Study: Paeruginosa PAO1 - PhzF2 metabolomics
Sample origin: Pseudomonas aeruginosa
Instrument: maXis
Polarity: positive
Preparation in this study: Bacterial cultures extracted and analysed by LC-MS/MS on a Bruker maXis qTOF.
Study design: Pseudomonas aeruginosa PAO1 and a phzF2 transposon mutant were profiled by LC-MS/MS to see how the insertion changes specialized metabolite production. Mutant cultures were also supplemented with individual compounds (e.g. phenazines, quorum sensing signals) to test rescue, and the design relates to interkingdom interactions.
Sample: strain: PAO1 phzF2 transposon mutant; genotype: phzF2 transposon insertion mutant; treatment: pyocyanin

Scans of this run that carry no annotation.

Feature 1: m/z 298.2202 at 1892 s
**major, > 50 %** 159.0679	172.0740	298.2160
**moderate, 10–50 %** 160.0695	173.0807	186.0921
**minor, ≤ 10 %** 184.0725	185.0830	198.0908	199.0985

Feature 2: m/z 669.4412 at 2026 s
**major, > 50 %** 138.0545	168.0640	171.1369	204.0834	275.1116	293.1240	366.1360
**moderate, 10–50 %** 186.0741	359.2732	630.6113

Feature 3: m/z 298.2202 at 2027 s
**major, > 50 %** 159.0674	172.0724	184.0746	185.0819
**moderate, 10–50 %** 145.0688	160.0700	168.0853	186.0906	186.1672	212.0997

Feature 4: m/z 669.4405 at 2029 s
**major, > 50 %** 138.0560	168.0659	171.1374	189.1466	366.1405
**moderate, 10–50 %** 129.0548	147.0650	153.1289	293.1220	360.2831

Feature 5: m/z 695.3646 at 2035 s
**major, > 50 %** 525.2237
**moderate, 10–50 %** 526.2328	527.2409	695.3587
**minor, ≤ 10 %** 171.1331	174.0325	233.1062	251.0495	385.2176	559.2268

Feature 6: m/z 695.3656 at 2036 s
**major, > 50 %** 525.2276
**moderate, 10–50 %** 526.2321	527.2362	695.3583
**minor, ≤ 10 %** 97.0261	158.9623	251.0575	463.3096	526.1462	550.2983

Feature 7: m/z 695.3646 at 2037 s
**major, > 50 %** 525.2281	695.3557
**moderate, 10–50 %** 526.2343
**minor, ≤ 10 %** 251.0500	264.2604	297.0067	307.1494	415.1100	527.2304	543.2418

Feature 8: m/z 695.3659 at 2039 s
**major, > 50 %** 525.2298	526.2309
**moderate, 10–50 %** 527.2316	695.3586
**minor, ≤ 10 %** 131.9836	215.0987	315.1385	366.1584	379.1805	543.2353

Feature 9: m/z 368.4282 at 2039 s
**major, > 50 %** 368.4249
**minor, ≤ 10 %** 98.9747	123.0110	135.1109	189.0463	203.0367	221.0243	302.0787

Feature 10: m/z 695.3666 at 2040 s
**major, > 50 %** 525.2297
**moderate, 10–50 %** 526.2276	695.3605
**minor, ≤ 10 %** 133.9765	215.1033	251.0501	335.2017	356.8967	379.1662	527.2441

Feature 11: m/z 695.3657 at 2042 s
**major, > 50 %** 525.2291
**moderate, 10–50 %** 526.2371
**minor, ≤ 10 %** 137.0970	153.1247	177.0104	233.1159	261.1668	313.3065	380.1788	527.2347

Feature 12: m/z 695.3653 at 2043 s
**major, > 50 %** 525.2312
**moderate, 10–50 %** 526.2329	695.3588
**minor, ≤ 10 %** 226.9581	251.0500	288.9147	405.0471	429.2737	525.6349	527.2387

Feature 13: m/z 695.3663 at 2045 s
**major, > 50 %** 525.2303
**moderate, 10–50 %** 526.2310	527.2321	695.3565
**minor, ≤ 10 %** 138.0560	177.0018	226.9519	251.0461	307.2496	385.2197

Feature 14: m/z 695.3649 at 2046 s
**major, > 50 %** 525.2268
**moderate, 10–50 %** 526.2300	695.3620
**minor, ≤ 10 %** 137.8450	226.9424	288.9201	379.1746	383.2780	421.0290	527.2341

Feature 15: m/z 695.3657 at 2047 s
**major, > 50 %** 525.2268
**moderate, 10–50 %** 525.3064	526.2289	695.3618
**minor, ≤ 10 %** 138.0550	177.0124	194.9337	226.9561	356.8994	495.9554

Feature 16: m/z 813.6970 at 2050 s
**major, > 50 %** 184.0742
**moderate, 10–50 %** 185.0768	270.9801
**minor, ≤ 10 %** 104.1078	135.0210	158.9663	336.9278	402.9616	404.9131	449.9684

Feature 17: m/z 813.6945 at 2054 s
**major, > 50 %** 184.0738
**moderate, 10–50 %** 185.0784	226.9538
**minor, ≤ 10 %** 113.1367	135.0020	158.9651	182.9500	186.0769	269.9431	339.2753

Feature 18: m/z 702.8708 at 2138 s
**major, > 50 %** 226.9528
**moderate, 10–50 %** 158.9639	294.9427	362.9267	430.9132
**minor, ≤ 10 %** 227.2008	227.9580	315.9297	498.8914

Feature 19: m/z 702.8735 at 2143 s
**major, > 50 %** 226.9517
**moderate, 10–50 %** 158.9650	294.9380	362.9294
**minor, ≤ 10 %** 90.9772	134.0912	227.1957	228.2070	363.9319	430.9047

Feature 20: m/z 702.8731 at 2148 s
**major, > 50 %** 226.9517
**moderate, 10–50 %** 152.1145	158.9618	294.9410	362.9244	430.9101
**minor, ≤ 10 %** 133.0868	184.0747	226.8560	284.9117

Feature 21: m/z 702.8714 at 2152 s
**major, > 50 %** 226.9512
**moderate, 10–50 %** 158.9617	294.9364
**minor, ≤ 10 %** 90.9751	133.0821	227.0145	227.2033	227.9622	362.8018	362.9260

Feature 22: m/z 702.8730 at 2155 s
**major, > 50 %** 226.9503
**moderate, 10–50 %** 158.9626	294.9433	362.9213	430.9215
**minor, ≤ 10 %** 157.1231	159.9647	227.9537	295.9402	566.8841

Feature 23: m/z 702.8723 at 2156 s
**major, > 50 %** 226.9503
**moderate, 10–50 %** 158.9659	227.9576	294.9359	362.9288
**minor, ≤ 10 %** 216.9192	227.2002	307.1272	373.1035	430.9096

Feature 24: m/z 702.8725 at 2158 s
**major, > 50 %** 226.9512
**moderate, 10–50 %** 158.9620	227.9578	294.9377	362.9211	430.8978	430.9118
**minor, ≤ 10 %** 177.0892	178.9862	431.9293

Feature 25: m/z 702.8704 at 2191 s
**major, > 50 %** 226.9509
**moderate, 10–50 %** 158.9627	294.9375	362.9297	430.9206
**minor, ≤ 10 %** 116.0721	227.9603	315.1028	498.9232	699.3831

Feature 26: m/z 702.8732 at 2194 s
**major, > 50 %** 226.9506
**moderate, 10–50 %** 158.9634	294.9405	362.9283
**minor, ≤ 10 %** 227.9553	228.9662	356.0728	372.1086	430.9176	472.7549

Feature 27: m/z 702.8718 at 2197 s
**major, > 50 %** 226.9513
**moderate, 10–50 %** 158.9628	227.9522	294.9400	362.9291
**minor, ≤ 10 %** 128.9492	225.0538	228.9573	289.9583	371.1173

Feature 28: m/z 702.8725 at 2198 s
**major, > 50 %** 226.9509
**moderate, 10–50 %** 158.9665	294.9409	362.9253	430.9217
**minor, ≤ 10 %** 175.1341	223.0599	233.1709	239.0923	355.0802

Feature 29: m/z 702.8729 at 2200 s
**major, > 50 %** 226.9518
**moderate, 10–50 %** 90.9716	158.9641	294.9398	362.9250	430.9215
**minor, ≤ 10 %** 133.0871	227.9582	363.9173	429.0985

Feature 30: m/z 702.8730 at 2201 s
**major, > 50 %** 226.9520
**moderate, 10–50 %** 158.9665	223.0645	294.9413
**minor, ≤ 10 %** 227.9567	299.0570	335.0885	362.9242	363.9386	430.9198

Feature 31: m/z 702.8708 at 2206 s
**major, > 50 %** 226.9509
**moderate, 10–50 %** 158.9653	294.9339	362.9281	700.3683
**minor, ≤ 10 %** 163.0326	355.0634	430.9186	498.9154	699.4103

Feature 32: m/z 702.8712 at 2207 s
**major, > 50 %** 226.9509
**moderate, 10–50 %** 158.9642	294.9371	297.0713	355.0659	362.9255	371.0913	430.9130	498.8893	699.4077

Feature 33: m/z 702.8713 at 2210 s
**major, > 50 %** 226.9509
**moderate, 10–50 %** 294.9403	362.9249	430.9167
**minor, ≤ 10 %** 158.9649	227.2004	233.1613	301.1407	355.0630	529.2529

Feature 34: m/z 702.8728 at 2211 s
**major, > 50 %** 226.9498
**moderate, 10–50 %** 158.9641	294.9412	362.9269	430.9156
**minor, ≤ 10 %** 223.0616	355.0691	356.0651	363.9367	699.3896

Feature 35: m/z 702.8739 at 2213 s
**major, > 50 %** 226.9506
**moderate, 10–50 %** 158.9648	294.9390	362.9293
**minor, ≤ 10 %** 184.0735	225.0598	408.2763	427.2941	430.9076	700.3914

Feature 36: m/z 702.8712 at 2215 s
**major, > 50 %** 226.9522
**moderate, 10–50 %** 158.9627	294.9405	362.9265	429.1009
**minor, ≤ 10 %** 223.0676	343.0259	355.0727	356.0814	430.9201

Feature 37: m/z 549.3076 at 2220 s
**major, > 50 %** 379.1715
**moderate, 10–50 %** 209.0477	380.1703
**minor, ≤ 10 %** 95.0520	149.0175	227.9867	233.1144	381.1692	538.3569	549.3016

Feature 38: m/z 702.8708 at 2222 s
**major, > 50 %** 226.9506
**moderate, 10–50 %** 158.9647	228.9538	294.9405	355.0696	362.9308	430.9140
**minor, ≤ 10 %** 221.0894	429.0949	430.0913

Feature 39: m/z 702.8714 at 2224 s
**major, > 50 %** 226.9516
**moderate, 10–50 %** 158.9640	223.0651	294.9408	299.0557	355.0740	362.9259	371.1118	372.1024
**minor, ≤ 10 %** 429.0982

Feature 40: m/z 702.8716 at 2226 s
**major, > 50 %** 226.9500
**moderate, 10–50 %** 158.9646	227.9572	355.0729	362.9228	371.0970
**minor, ≤ 10 %** 223.0661	294.9395	356.0688	430.9119

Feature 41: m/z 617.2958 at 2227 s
**major, > 50 %** 379.1689
**moderate, 10–50 %** 226.9546	380.1747	467.2470	549.2970	550.3082
**minor, ≤ 10 %** 141.0827	171.1411	398.1884	551.3034

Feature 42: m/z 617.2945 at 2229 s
**major, > 50 %** 379.1712	549.2963
**moderate, 10–50 %** 380.1770	550.3012
**minor, ≤ 10 %** 157.1615	187.0888	260.1265	381.1875	467.2314	551.3139

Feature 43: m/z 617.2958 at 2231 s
**major, > 50 %** 379.1708
**moderate, 10–50 %** 380.1691	549.3028	550.3057
**minor, ≤ 10 %** 117.0922	261.1471	270.9871	385.2406	467.2263	615.3808

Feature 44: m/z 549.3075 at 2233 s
**major, > 50 %** 379.1715
**moderate, 10–50 %** 380.1738
**minor, ≤ 10 %** 149.0190	233.1139	381.1805	549.3077

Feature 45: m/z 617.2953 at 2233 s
**major, > 50 %** 379.1731
**moderate, 10–50 %** 380.1775	385.2307	549.2998	550.2952
**minor, ≤ 10 %** 124.1072	177.1077	345.2318	379.2235	482.2664

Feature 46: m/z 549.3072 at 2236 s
**major, > 50 %** 379.1696
**moderate, 10–50 %** 233.1118	380.1724	381.1714
**minor, ≤ 10 %** 104.9985	149.0134	209.0450	242.9288	351.1411	547.3821

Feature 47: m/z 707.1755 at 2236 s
**major, > 50 %** 707.1710
**moderate, 10–50 %** 200.9620	223.0646	226.9511	313.2840	355.0704	356.0610	357.0684	372.0894	373.1019

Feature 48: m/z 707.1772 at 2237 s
**major, > 50 %** 707.1683
**moderate, 10–50 %** 223.0618	224.0642	226.9515	299.0529	355.0720	373.1020	374.1071	375.0740
**minor, ≤ 10 %** 302.0782

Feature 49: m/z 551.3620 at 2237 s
**major, > 50 %** 379.1721
**moderate, 10–50 %** 345.2339	380.1756	381.1746
**minor, ≤ 10 %** 104.9927	201.9555	234.1096	283.0786	481.2660	549.2936

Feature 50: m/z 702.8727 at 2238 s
**major, > 50 %** 226.9515
**moderate, 10–50 %** 158.9615	294.9407	355.0709	356.0719	359.0306	362.9284	429.0847	430.0843	431.0763

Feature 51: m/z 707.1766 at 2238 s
**major, > 50 %** 707.1677
**moderate, 10–50 %** 158.9646	226.9485	299.0646	355.0698	356.0698	357.0727	361.0221	429.1026
**minor, ≤ 10 %** 175.1283

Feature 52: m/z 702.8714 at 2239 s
**major, > 50 %** 226.9515
**moderate, 10–50 %** 158.9635	227.9492	286.0128	294.9405	299.0651	355.0694	362.9259	372.0990	429.0892

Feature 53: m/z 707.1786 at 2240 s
**major, > 50 %** 707.1691
**moderate, 10–50 %** 158.9641	223.0729	224.0670	225.0487	226.9500	301.0633	362.9280	372.1082	373.0907

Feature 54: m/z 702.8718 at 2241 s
**major, > 50 %** 226.9510
**moderate, 10–50 %** 158.9633	223.0632	294.9394	299.0606	355.0696	356.0672	362.9255	371.1015	429.0868

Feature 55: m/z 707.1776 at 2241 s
**major, > 50 %** 223.0683	226.9494	296.9883	341.0150	355.0773	357.0704	362.9260	429.0681	431.0798
**moderate, 10–50 %** 373.0998

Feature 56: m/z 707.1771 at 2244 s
**major, > 50 %** 707.1702
**moderate, 10–50 %** 223.0620	226.9518	356.0672	373.0993
**minor, ≤ 10 %** 158.9647	225.0633	227.9529	371.1035	474.3217

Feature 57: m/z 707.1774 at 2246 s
**major, > 50 %** 707.1701
**moderate, 10–50 %** 226.9502	355.0641	357.0743	358.0730	361.0328
**minor, ≤ 10 %** 299.0689	343.0170	362.9232	430.9247

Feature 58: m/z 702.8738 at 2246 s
**major, > 50 %** 226.9508	371.1022
**moderate, 10–50 %** 294.9409	297.0810	355.0721	362.9258	372.1010	429.0906	430.9158	445.1203

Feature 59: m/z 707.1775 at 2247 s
**major, > 50 %** 707.1741
**moderate, 10–50 %** 226.9519	227.9555	355.0721	356.0684	373.1118
**minor, ≤ 10 %** 223.0659	228.9516	357.0649	362.9182

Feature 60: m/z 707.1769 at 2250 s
**major, > 50 %** 707.1700
**moderate, 10–50 %** 158.9601	226.9551	300.0633	356.0719	357.0701	431.0872
**minor, ≤ 10 %** 224.0641	355.0702	360.0326
